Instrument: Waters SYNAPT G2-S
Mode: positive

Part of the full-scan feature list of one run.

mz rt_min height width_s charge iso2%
114.097 12.60 7.1e2 9 - -
180.476 12.60 6.6e2 7 - -
182.479 12.60 6.5e2 7 - -
118.286 12.60 6.4e2 6 - -
114.021 12.60 6.3e2 16 - -
114.107 12.60 6.3e2 16 - -
114.194 12.60 5.9e2 8 - -
115.852 12.60 5.8e2 9 - -
115.640 12.60 5.2e2 17 - -
182.490 12.60 4.3e2 18 - -
113.941 12.60 4.1e2 16 - -
182.961 12.60 3.8e2 12 - -
114.103 12.62 8.8e2 20 - -
115.334 12.62 7.9e2 27 - -
182.720 12.62 7.3e2 14 - -
114.120 12.62 7.0e2 16 - -
115.268 12.62 5.1e2 5 - -
180.519 12.62 4.7e2 30 - -
116.594 12.62 4.5e2 7 - -
116.784 12.62 4.3e2 6 - -
114.130 12.63 8.1e2 6 - -
115.699 12.63 5.8e2 25 - -
180.537 12.63 4.7e2 7 - -
180.355 12.63 4.3e2 17 - -
181.892 12.63 3.8e2 9 - -
113.987 12.66 7.1e2 12 - -
182.646 12.66 7.0e2 8 - -
115.801 12.66 6.7e2 7 - -
180.547 12.66 6.2e2 8 - -
180.500 12.66 5.7e2 7 - -
180.650 12.66 5.1e2 6 - -
115.416 12.66 4.9e2 7 - -
115.236 12.66 4.8e2 23 - -
180.483 12.66 4.5e2 8 - -
182.622 12.68 1.2e3 4 - -
114.065 12.68 7.0e2 16 - -
114.151 12.68 6.7e2 25 - -
182.807 12.68 5.9e2 8 - -
182.533 12.68 5.5e2 9 - -
180.510 12.68 5.5e2 11 - -
